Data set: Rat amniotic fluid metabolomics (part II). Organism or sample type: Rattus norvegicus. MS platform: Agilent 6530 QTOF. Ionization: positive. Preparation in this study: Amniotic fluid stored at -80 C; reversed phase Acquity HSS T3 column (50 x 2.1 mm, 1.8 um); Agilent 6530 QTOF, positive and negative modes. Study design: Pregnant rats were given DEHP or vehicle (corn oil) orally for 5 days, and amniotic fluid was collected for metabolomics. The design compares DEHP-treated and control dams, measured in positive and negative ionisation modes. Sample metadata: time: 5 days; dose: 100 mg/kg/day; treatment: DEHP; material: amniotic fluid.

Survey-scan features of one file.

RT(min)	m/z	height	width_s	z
0.63	114.046	5.6e3	2	-
0.63	238.949	4.1e3	3	-
0.63	231.122	3.6e3	4	-
0.63	265.090	3.6e3	2	-
0.63	122.051	3.0e3	3	-
0.63	145.028	3.0e3	3	-
0.63	184.071	2.9e3	2	-
0.63	296.905	2.7e3	3	-
0.64	129.045	3.7e3	3	-
0.64	304.139	1.9e3	2	-
0.64	293.930	1.7e3	4	-
0.65	321.206	4.9e3	4	-
0.65	269.102	3.8e3	2	-
0.65	423.045	3.7e3	2	-
0.65	496.156	3.1e3	2	-
0.65	211.995	2.4e3	3	-
0.66	351.048	2.6e3	4	-
0.66	333.212	2.3e3	2	-
0.66	354.064	2.0e3	3	-
0.66	568.169	1.9e3	3	-
0.66	245.163	3.6e3	2	-
0.66	467.122	3.0e3	2	-
0.66	460.189	2.4e3	2	-
0.66	195.053	2.4e3	3	-
0.66	181.082	2.0e3	3	-
0.66	656.189	1.9e3	3	-
0.66	370.042	1.8e3	5	-
0.67	288.021	3.0e3	2	-
0.68	120.069	7.6e3	3	-
0.68	359.059	2.1e3	2	-
0.70	191.065	3.7e3	3	-
0.71	455.996	1.8e3	3	-
0.71	316.932	7.3e3	4	-
0.71	129.010	6.2e3	3	-
0.71	494.964	4.2e3	3	-
0.71	252.966	4.1e3	3	-
0.71	686.992	4.0e3	3	-
0.71	310.106	3.6e3	3	-
0.71	198.031	3.6e3	3	-
0.71	708.975	2.8e3	3	1
0.71	138.994	2.6e3	2	-
0.71	923.012	2.5e3	75	-
0.71	274.947	2.2e3	2	-
0.71	338.915	2.2e3	3	-
0.71	730.959	1.9e3	2	-
0.72	130.042	7.8e3	3	-
0.72	230.982	5.4e3	3	-
0.72	439.035	4.1e3	3	1
0.72	79.015	4.0e3	3	-
0.72	417.049	3.3e3	2	-
0.72	188.167	2.8e3	4	-
0.72	119.009	2.4e3	3	-
0.73	156.068	6.2e3	3	-
0.73	259.086	3.6e3	7	-
0.74	120.065	7.7e3	4	-
0.74	408.027	2.3e3	3	1
0.75	284.015	3.0e3	2	-
0.75	305.999	2.4e3	3	-
0.76	82.944	2.2e3	5	-
0.76	142.936	1.8e3	2	-
0.76	259.089	2.8e3	3	-
0.76	144.987	2.1e3	8	-
0.76	126.046	1.6e3	9	-
0.77	132.984	5.9e3	3	-
0.78	187.056	7.5e3	5	-
0.78	76.996	2.4e3	4	-
0.78	251.982	2.2e3	4	-
0.78	143.030	2.1e3	5	-
0.78	130.525	1.8e3	4	-
0.79	229.120	2.4e3	3	-
0.79	104.142	1.8e3	7	-
0.79	211.995	1.7e3	4	-
0.80	168.029	6.1e3	3	-
0.81	219.023	7.4e3	6	-
0.81	167.090	3.1e3	4	-
0.81	113.022	2.3e3	5	-
0.81	233.982	7.0e3	4	-
0.81	244.083	3.6e3	6	-
0.81	220.015	2.0e3	5	-
0.82	142.938	2.9e3	5	-
0.82	83.020	2.4e3	5	-
0.83	190.081	3.4e3	3	-
0.83	231.976	1.9e3	5	-
0.84	129.516	3.5e3	6	-
0.84	245.182	3.3e3	5	-
0.84	313.074	2.5e3	4	-
0.84	90.054	2.3e3	5	-
0.84	354.074	2.2e3	3	-
0.84	286.030	1.9e3	4	-
0.84	111.530	1.8e3	6	-
0.84	309.048	1.6e3	5	-
0.85	281.074	7.0e3	3	-
0.85	304.044	2.4e3	4	-
0.85	149.024	2.4e3	4	-
0.85	345.052	2.4e3	6	-
0.85	271.987	2.1e3	3	-
0.85	105.014	2.1e3	5	-
0.85	343.046	1.8e3	4	-
0.85	383.002	1.8e3	3	-
0.85	363.022	1.8e3	3	-
0.86	162.050	5.9e3	7	-
0.86	214.007	5.8e3	5	-
0.86	91.018	5.5e3	5	-
0.86	247.129	5.5e3	2	-
0.86	264.044	3.3e3	4	-
0.86	258.029	3.3e3	5	-
0.86	297.039	3.0e3	5	-
0.86	115.050	2.6e3	7	-
0.86	426.082	2.3e3	3	-
0.86	57.057	1.8e3	6	-
0.87	217.067	7.0e3	7	-
0.88	131.086	4.6e3	5	-
0.88	146.028	2.3e3	6	-
0.88	149.096	1.9e3	10	-
0.89	84.078	3.5e3	5	-
0.90	74.023	3.9e3	5	-
0.90	186.107	3.3e3	4	-
0.90	344.059	1.8e3	7	-
0.91	139.049	3.2e3	4	-
0.91	267.058	2.7e3	6	-
0.91	348.069	5.1e3	5	1
0.91	264.041	3.1e3	4	-
0.91	126.049	2.9e3	5	-
0.91	473.137	2.8e3	5	-
0.91	124.038	1.9e3	11	-
0.91	249.062	1.7e3	5	-
0.92	250.078	8.4e3	5	-
0.92	407.189	5.9e3	3	-
0.92	168.063	4.6e3	7	-
0.92	475.155	4.3e3	3	1
0.92	405.173	4.1e3	4	-
0.92	228.095	4.1e3	4	-
0.92	453.171	3.6e3	3	-
0.92	455.186	3.1e3	3	-
0.92	385.206	2.9e3	4	-
0.92	216.205	2.8e3	5	-
0.92	266.046	2.7e3	4	-
0.92	473.141	2.4e3	5	-
0.92	477.167	2.1e3	4	-
0.92	144.987	1.9e3	5	-
0.94	241.003	2.4e3	5	-
0.94	196.073	2.0e3	5	-
0.95	213.038	3.6e3	4	-
0.95	288.119	2.3e3	4	-
0.95	265.025	2.3e3	10	-
0.95	188.099	2.3e3	5	-
0.95	309.045	1.9e3	7	-
0.95	101.003	1.6e3	6	-
0.96	110.011	7.9e3	7	-
0.96	185.984	2.5e3	6	-
0.96	278.036	2.4e3	6	-
0.96	61.010	1.8e3	5	-
0.96	205.987	1.7e3	5	-
0.96	205.045	8.0e3	3	-
0.96	153.053	6.0e3	5	-
0.96	128.985	4.3e3	7	-
0.96	220.034	4.2e3	8	1
0.96	327.078	3.5e3	5	-
0.96	247.137	2.9e3	3	-
0.96	241.007	2.7e3	4	-
0.96	169.089	2.6e3	6	-
0.97	123.043	7.8e3	6	-
0.97	189.132	5.9e3	8	-
0.97	305.097	3.4e3	5	-
0.97	299.106	3.3e3	5	-
0.97	486.168	1.9e3	5	-
0.97	369.078	1.9e3	4	-
0.97	144.990	1.7e3	4	-
0.98	147.039	5.4e3	7	-
0.98	169.040	4.6e3	4	-
0.98	343.160	3.3e3	5	-
0.98	262.128	3.2e3	5	-
0.98	302.119	2.3e3	4	-
0.98	309.050	2.0e3	7	-
0.99	147.072	8.2e3	14	-
0.99	137.074	7.1e3	18	-
0.99	282.119	5.8e3	4	-
0.99	265.029	1.8e3	3	-
0.99	213.123	1.6e3	9	-
1.00	114.055	6.6e3	4	-
1.00	252.129	1.7e3	4	-
1.00	235.040	1.7e3	4	-
1.01	236.998	8.5e3	5	-
1.01	254.149	6.3e3	7	-
1.01	321.014	3.6e3	4	-
1.01	335.977	2.2e3	5	-
1.01	193.032	2.1e3	6	-
1.01	429.025	1.9e3	4	-
1.01	318.119	3.9e3	10	1
1.01	58.065	3.6e3	5	-
1.01	230.990	3.6e3	5	-
1.01	272.008	2.8e3	5	-
1.01	139.002	2.8e3	6	-
1.01	212.010	2.8e3	3	-
1.01	140.988	2.4e3	6	-
1.01	287.979	2.3e3	4	-
1.01	412.053	2.1e3	4	-
1.01	217.028	2.0e3	3	-
1.01	210.062	1.9e3	5	-
1.01	117.104	1.8e3	4	-
